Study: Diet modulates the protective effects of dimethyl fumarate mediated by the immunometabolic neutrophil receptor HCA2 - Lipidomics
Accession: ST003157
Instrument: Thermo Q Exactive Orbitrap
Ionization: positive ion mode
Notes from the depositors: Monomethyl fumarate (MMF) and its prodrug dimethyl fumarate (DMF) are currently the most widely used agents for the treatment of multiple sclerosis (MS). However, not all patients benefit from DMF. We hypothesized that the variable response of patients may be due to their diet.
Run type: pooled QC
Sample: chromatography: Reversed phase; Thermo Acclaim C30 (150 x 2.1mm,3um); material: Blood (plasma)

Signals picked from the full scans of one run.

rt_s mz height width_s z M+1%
980 1300.0836 2.0e8 12 1 87
980 1295.1287 3.0e7 12 1 88
982 467.4080 1.3e7 9 1 33
991 670.6102 2.8e7 10 1 48
991 630.6181 1.9e7 13 1 48
1001 644.5947 1.3e7 14 1 45
1004 815.7005 2.4e8 15 1 52
1004 837.6808 6.9e7 15 1 53
1014 834.6787 2.4e7 12 1 53
1018 920.3124 4.4e7 10 1 89
1043 658.6124 1.3e7 10 1 46
1057 684.6124 6.8e8 8 1 45
1057 1356.1466 2.3e8 10 1 91
1057 689.5668 2.2e8 13 1 45
1057 467.4080 1.8e8 10 1 33
1057 1351.1915 6.5e7 8 1 91
1057 439.3767 6.3e7 8 1 29
1057 705.5405 1.6e7 13 1 45
1059 710.6273 9.2e7 12 1 51
1059 1382.1614 3.9e7 12 1 96
1059 994.3278 2.9e7 9 1 95
1059 493.4237 1.8e7 12 1 30
1061 715.5827 4.1e7 14 1 48
1061 495.4397 1.5e7 12 1 36
1061 521.4551 1.3e7 15 1 37
1070 736.6450 5.7e7 12 1 50
1070 741.5995 5.5e7 12 1 49
1070 519.4404 1.6e7 12 1 34
1077 672.6268 3.7e7 10 1 47
1077 632.6344 2.4e7 10 1 47
1092 1069.3512 1.3e7 8 1 95
1092 1068.3506 1.2e7 8 - -
1103 817.6102 4.8e7 10 1 59
1103 812.6555 3.2e7 10 1 59
1103 795.6292 2.4e7 8 1 61
1113 971.7094 1.3e7 8 1 67
1114 966.7537 2.2e7 14 1 72
1117 467.4083 8.8e7 13 1 30
1120 712.6438 6.4e8 11 1 49
1120 738.6588 4.5e8 11 1 50
1120 495.4395 1.8e8 11 1 36
1120 717.5985 1.6e8 16 1 48
1120 521.4552 1.4e8 11 1 39
1120 1412.2090 1.2e8 11 1 95
1120 1438.2241 1.1e8 11 1 98
1120 743.6137 1.0e8 14 1 48
1120 439.3770 5.6e7 11 1 29
1120 1407.2538 4.9e7 11 1 90
1120 1433.2690 4.0e7 11 1 98
1120 1464.2394 2.6e7 14 1 111
1128 764.6746 1.0e8 11 1 54
1128 769.6295 5.0e7 14 1 54
1131 942.7532 6.0e7 14 1 70
1131 992.7684 5.4e7 11 1 73
1131 947.7080 3.1e7 14 1 69
1131 997.7235 2.6e7 11 1 73
1131 790.6901 2.3e7 14 1 57
1131 795.6455 1.3e7 14 1 53
1139 816.7072 1.3e8 10 1 57
1139 821.6615 6.7e7 10 1 57
1149 968.7691 1.6e8 10 1 70
1149 918.7538 1.1e8 21 1 67
1149 973.7233 6.4e7 13 1 69
1149 923.7084 4.6e7 19 1 63
1154 892.7379 2.1e7 42 1 64
1154 873.6932 1.7e7 16 1 58
1162 894.7534 2.7e8 21 1 63
1162 899.7083 7.0e7 13 1 64
1162 842.7217 2.5e7 29 1 57
1165 944.7693 8.5e8 13 1 68
1165 949.7230 1.8e8 11 1 66
1165 816.7060 1.7e7 13 1 54
1165 1876.4572 1.6e7 8 1 132
1165 623.5021 1.6e7 13 1 41
1165 965.6964 1.3e7 11 1 68
1170 766.6906 6.2e8 13 1 52
1170 771.6453 1.1e8 13 1 53
1170 549.4866 8.4e7 13 1 40
1170 521.4555 7.9e7 13 1 34
1170 868.7374 7.3e7 18 1 63
1170 994.7838 6.8e7 16 1 73
1170 1520.3028 4.1e7 10 1 93
1170 1515.3473 2.0e7 10 1 102
1173 740.6753 5.7e8 10 1 52
1173 745.6301 1.1e8 13 1 51
1173 523.4712 1.1e8 10 1 38
1173 495.4397 9.5e7 13 1 35
1173 467.4084 7.9e7 10 1 30
1173 1494.2872 7.3e7 10 1 103
1173 1468.2719 5.4e7 10 1 106
1173 1489.3322 3.8e7 10 1 103
1173 1463.3167 2.8e7 10 1 108
1173 493.4241 1.4e7 10 1 32
1178 818.7217 3.3e8 13 1 56
1178 792.7060 2.3e8 16 1 55
1178 1546.3182 1.6e7 13 1 96
1181 920.7688 6.4e8 14 1 66
1181 970.7841 2.9e8 14 1 68
1181 925.7232 9.5e7 14 1 66
1181 823.6764 5.9e7 13 1 56
1181 797.6611 4.7e7 13 1 52
1181 519.4397 2.5e7 13 1 33
1183 975.7388 4.9e7 14 1 71
1183 547.4710 1.6e7 21 1 36
1186 844.7378 2.1e8 17 1 61
1186 875.7086 7.0e7 28 1 61
1186 849.6927 4.6e7 14 1 59
1186 573.4865 1.9e7 25 1 43
1192 599.5022 1.3e8 14 1 42
1192 1780.4560 4.5e7 14 1 113
1194 896.7696 1.9e9 11 1 62
1194 901.7234 2.2e8 17 1 63
1194 879.7431 4.6e7 11 1 56
1194 1775.5023 3.4e7 11 1 118
1194 1022.8152 1.7e7 14 1 72
1197 996.7991 4.7e7 28 1 71
1197 597.4867 1.8e7 14 1 41
1197 1830.4713 1.7e7 14 1 125
1197 1799.5045 1.2e7 14 1 130
1200 946.7842 9.4e8 14 1 67
1200 920.7689 5.9e8 11 1 66
1200 870.7539 4.3e8 25 1 64
1200 951.7386 1.0e8 14 1 68
1200 1804.4562 1.6e7 14 1 124
1200 625.5182 1.4e7 22 1 42
1200 853.7273 1.4e7 19 1 61
1205 858.7538 4.3e7 14 1 60
1208 998.8151 5.9e7 17 1 66
1208 884.7698 2.9e7 19 1 66
1208 977.7547 1.9e7 25 1 60
1211 922.7849 1.3e9 14 1 66
1211 972.8003 2.2e8 11 1 66
1211 927.7392 1.1e8 14 1 64
1211 1704.4251 2.6e7 11 1 124
1211 1699.4736 2.1e7 11 1 119
1211 905.7587 2.1e7 11 1 58
1211 1678.4106 2.1e7 11 1 129
1211 623.5024 1.9e7 14 1 42
1211 1673.4590 1.8e7 8 1 117
1211 1807.4751 1.5e7 14 - -
1211 926.7977 1.3e7 11 - -
1214 794.7227 8.4e8 11 1 54
1214 820.7382 6.4e8 14 1 57
1214 768.7070 3.8e8 11 1 53
1214 521.4558 9.7e7 11 1 38
1214 495.4401 8.2e7 11 1 32
1214 549.4872 8.2e7 14 1 38
1214 799.6774 6.8e7 14 1 56
1214 825.6931 5.2e7 14 1 56
1214 523.4720 5.0e7 14 1 33
1214 773.6622 4.0e7 11 1 50
1214 551.5034 3.9e7 14 1 35
1214 1577.3698 3.0e7 11 1 56
1214 578.5218 2.6e7 11 1 23
1214 1571.4111 2.4e7 11 1 117
1214 1623.4429 2.4e7 14 1 108
1214 1597.4268 2.2e7 11 1 112
1214 1602.3816 2.2e7 11 1 129
1214 1725.4892 1.2e7 14 1 124
1217 846.7541 1.2e9 11 1 58
1217 851.7087 8.8e7 11 1 61
1217 573.4871 6.8e7 14 1 39
1217 547.4715 4.2e7 11 1 39
1217 1649.4554 2.8e7 11 1 110
1217 1654.4115 2.5e7 11 1 115
1217 1628.3972 2.4e7 14 1 129
1217 1757.4618 1.6e7 16 - -
1217 1751.5042 1.3e7 14 1 108
1217 1024.8308 1.3e7 14 1 78
1217 829.7282 1.2e7 11 1 47
1219 1701.4869 2.6e7 16 1 115
1222 872.7707 3.1e9 14 1 60
1222 898.7853 2.8e9 14 1 64
1222 575.5030 2.0e8 16 1 41
1222 599.5030 1.8e8 14 1 42
1222 601.5185 1.8e8 14 1 41
1222 903.7400 1.6e8 22 1 59
1222 1753.5207 8.4e7 14 1 130
1222 1727.5053 6.2e7 11 1 133
1222 855.7441 6.0e7 14 1 70
1222 1758.4746 5.3e7 14 1 142
1222 881.7587 5.0e7 14 1 63
1222 1779.5341 4.4e7 14 1 106
1222 1732.4592 4.3e7 14 1 131
1225 948.8005 4.9e8 19 1 69
1225 877.7250 1.6e8 16 1 59
1225 974.8143 8.3e7 30 1 74
1225 953.7555 3.1e7 22 1 63
1225 1784.4887 3.0e7 19 1 110
1225 1803.5365 2.2e7 14 1 123
1225 1777.5204 1.6e7 19 1 115
1225 1808.4856 1.4e7 14 1 129
1227 910.7844 1.8e7 19 1 62
1230 1000.8318 4.4e7 14 1 73
1230 808.7389 1.9e7 14 1 54
1233 860.7707 1.2e8 11 1 64
1233 886.7860 8.5e7 14 1 66
1233 955.7701 2.5e7 17 1 61
1233 865.7263 1.4e7 11 1 58
1236 924.8006 1.1e9 17 1 66
1236 929.7551 1.1e8 14 1 67
1236 1806.5549 2.6e7 14 1 62
1236 625.5188 2.4e7 14 1 50
1236 1810.5026 2.2e7 19 1 115
1236 912.7994 2.0e7 24 1 65
1236 1831.5638 1.4e7 19 1 102
1239 829.7986 1.3e9 11 1 55
1239 570.5470 2.3e8 11 1 39
1239 834.7541 8.7e7 19 1 57
1239 828.7925 7.9e7 11 - -
1239 976.8307 7.0e7 24 1 75
1239 1665.4881 4.2e7 14 - -
1239 1730.5260 1.9e7 8 - -
1239 1761.4898 1.7e7 8 - -
1239 1716.5082 1.4e7 8 1 92
1241 848.7705 1.7e9 13 1 59
1241 822.7550 7.7e8 11 1 57
1241 950.8156 2.7e8 24 1 68
1241 549.4875 1.8e8 11 1 37
1241 523.4720 1.0e8 11 1 37
1241 853.7250 8.8e7 16 1 58
1241 1653.4914 4.0e7 11 1 112
1241 827.7101 3.3e7 11 1 54
1241 1686.5562 3.2e7 11 1 112
1241 1684.4593 3.1e7 19 1 108
1241 1756.5411 2.3e7 11 - -
1241 1658.4443 2.0e7 11 1 124
1241 1691.5034 1.9e7 13 1 124
1241 1627.4749 1.9e7 8 1 103
1241 1712.5668 1.3e7 11 - -
1244 601.5188 3.6e8 13 1 44
1244 575.5032 3.1e8 13 1 39
1244 577.5190 2.7e8 13 1 39
1244 796.7387 1.4e8 13 1 54
1244 1705.5222 1.0e8 13 1 124
1244 1679.5059 6.0e7 11 1 122
1244 1710.4745 3.9e7 13 1 116
1244 1782.5549 1.7e7 13 - -
1244 900.7084 1.5e7 19 1 52
1244 900.7293 1.3e7 13 - -
1244 884.7792 1.3e7 19 - -
1246 874.7865 4.8e9 13 1 60
1246 900.8010 2.3e9 16 1 62
1246 1731.5375 1.8e8 13 1 123
1246 879.7406 1.6e8 16 1 61
1246 1757.5520 1.1e8 13 1 120
1246 1736.4890 6.2e7 13 1 113
1246 551.5036 4.5e7 19 1 43
1246 1762.5044 4.4e7 16 1 141
1246 1783.5664 4.0e7 16 1 107
1246 857.7594 3.4e7 13 1 58
1252 905.7556 1.1e8 21 1 62
1252 1788.5203 1.9e7 19 1 147
1252 599.5028 1.6e7 13 - -
1254 926.8163 6.8e8 16 1 65
1254 862.7866 1.6e8 11 1 58
1254 836.7708 5.3e7 11 1 56
1254 688.6025 2.8e7 11 1 50
1254 627.5345 1.7e7 19 1 46
1257 952.8316 3.1e8 14 1 66
1257 888.8016 1.6e8 14 1 64
1257 978.8473 8.1e7 11 1 70
1257 931.7712 6.5e7 14 1 62
1257 914.8163 4.2e7 14 1 68
1257 957.7873 3.6e7 11 1 67
1257 810.7550 1.7e7 14 1 59
1260 714.6187 1.2e9 8 1 53
1260 907.7708 1.4e8 19 1 65
1260 1411.2031 1.1e8 8 1 104
1260 697.5919 2.8e7 8 1 51
1260 1605.3598 1.4e7 8 - -
1263 603.5344 4.7e8 14 1 43
1263 1573.3865 3.8e7 11 1 112
1263 1548.3751 1.4e7 8 - -
1263 1578.3421 1.3e7 11 1 116
1265 876.8024 5.5e9 11 1 61
1265 902.8165 1.9e9 14 1 64
1265 850.7866 1.3e9 11 1 58
1265 577.5189 7.0e8 11 1 39
1265 881.7561 2.4e8 16 1 57
1265 1735.5690 1.5e8 11 1 123
1265 551.5032 9.5e7 14 1 41
1265 1740.5228 7.6e7 11 1 128
1265 1709.5535 6.7e7 16 - -
1265 1761.5845 6.6e7 11 1 132
1265 855.7416 5.4e7 14 1 65
1265 1766.5376 4.4e7 11 1 119
1265 1714.5077 3.9e7 11 - -
1265 1787.5982 1.9e7 16 1 154
1265 859.7748 1.7e7 11 1 73
1265 1683.5373 1.7e7 16 - -
1265 1792.5547 1.4e7 11 1 129
1268 928.8313 3.7e8 14 1 63
1268 824.7702 1.6e8 11 1 59
1268 954.8468 7.6e7 16 1 65
1268 664.6028 7.4e7 8 1 42
1268 933.7839 2.3e7 25 1 71
1268 629.5504 2.0e7 14 1 43
1268 606.5542 1.5e7 16 - -
1271 1337.1880 9.6e7 8 1 105
1271 1549.3833 1.3e7 14 1 119
1274 690.6186 2.6e9 14 1 51
1274 369.3512 2.0e9 14 1 29
1274 1363.2048 1.8e9 14 1 105
1274 673.5918 9.0e7 11 1 51
1274 890.8167 7.9e7 14 1 63
1274 1041.9358 5.0e7 11 1 73
1274 287.2728 1.3e7 14 - -
1276 695.5727 3.1e8 14 1 53
1276 1368.1560 6.8e7 14 1 106
1276 2035.7857 5.6e7 11 1 151
1276 864.8009 3.6e7 14 1 58
1276 916.8314 2.9e7 16 1 69
1279 1389.2179 9.3e7 8 1 98
1279 942.8479 1.3e7 14 1 58
1282 904.8328 1.0e9 11 1 63
1282 878.8174 6.7e8 8 1 61
1282 930.8476 3.3e8 11 1 63
1282 716.6336 1.9e8 11 1 55
1282 909.7872 1.1e8 11 1 61
1282 605.5501 9.3e7 11 1 43
1282 704.6336 6.9e7 8 1 53
1282 721.5887 5.7e7 11 1 50
1282 383.3666 5.0e7 11 1 30
1282 935.8028 4.1e7 11 1 64
1282 631.5657 3.4e7 11 1 44
1282 1351.2040 1.3e7 11 1 95
1284 852.8012 1.2e8 11 1 59
1284 1313.1877 1.0e8 8 1 97
1284 883.7722 7.2e7 8 1 60
1284 956.8628 5.7e7 17 1 63
1284 579.5345 3.6e7 11 1 40
1284 1327.2021 2.6e7 16 - -
1284 675.6062 2.3e7 11 1 56
1284 857.7565 1.6e7 14 1 49
1284 982.8774 1.5e7 11 1 65
1287 1289.1889 6.3e8 11 1 99
1287 1339.2015 2.8e7 11 1 112
1287 1294.1435 1.8e7 16 1 107
1287 1943.7235 1.4e7 14 1 72
1290 666.6184 1.7e9 14 1 50
1290 1315.2043 1.6e9 14 1 98
1290 1963.7857 1.3e8 11 1 151
1290 1017.9360 1.1e8 14 1 80
1290 1937.7702 8.8e7 11 1 158
1290 1911.7546 6.2e7 11 1 144
1290 1237.1560 2.7e7 8 1 93
1290 1298.1780 2.6e7 14 1 93
1290 649.5916 2.4e7 11 1 51
1290 2613.3747 1.2e7 8 1 104
1293 671.5727 1.6e8 16 1 50
1293 1320.1565 5.5e7 16 1 109
1293 1989.8004 2.1e7 13 1 147
1295 1341.2177 2.9e8 11 1 101
1295 692.6334 2.3e8 13 1 51
1295 1368.2368 4.2e7 13 1 54
1295 918.8476 1.4e7 16 1 54
1295 1968.7345 1.3e7 16 1 150
1298 697.5886 7.5e7 13 1 49
1298 1329.2183 6.3e7 11 1 101
1298 1303.2048 4.5e7 11 1 100
1298 383.3665 3.3e7 11 1 30
1298 680.6332 3.3e7 22 1 49
1298 1346.1712 2.8e7 13 1 108
1298 862.8219 1.9e7 11 1 59
1298 1355.2333 1.9e7 11 1 106
1298 565.5551 1.6e7 11 1 42
1298 810.7903 1.4e7 11 1 55
1298 888.8378 1.3e7 11 1 61
1301 906.8483 1.0e8 11 1 62
1301 932.8641 8.6e7 14 1 67
1301 911.8033 1.4e7 11 - -
1301 937.8190 1.3e7 14 1 62
1301 1277.1884 1.3e7 11 - -
1303 958.8795 7.3e7 14 1 68
1303 880.8328 4.2e7 11 1 57
1303 397.3824 2.2e7 11 1 31
1306 984.8952 2.9e7 14 1 70
1309 1326.2773 7.5e8 11 1 96
1309 1976.8849 1.6e8 9 1 142
1309 675.6771 1.5e8 11 1 49
1309 1333.3199 1.4e8 9 1 95
1309 1985.9308 6.7e7 9 1 48
1309 1325.2708 5.0e7 9 - -
1309 1331.2306 4.8e7 14 1 102
1309 1309.2502 3.4e7 14 1 104
1309 1981.8209 2.3e7 11 1 150
1309 1332.3144 1.6e7 9 - -
1309 1989.8721 1.5e7 9 - -
1312 369.3511 1.1e9 14 1 30
1312 1319.2362 9.5e8 11 1 100
1312 668.6337 3.8e8 11 1 50
1312 1019.9516 1.1e8 11 1 78
1312 673.5893 6.3e7 14 1 44
1312 1324.1881 6.1e7 11 1 102
1312 1302.2082 4.0e7 11 - -
1312 1026.9953 3.8e7 11 1 81
1312 1974.7767 2.0e7 14 1 136
1312 916.8682 1.4e7 14 1 67
1312 864.8370 1.3e7 14 1 62
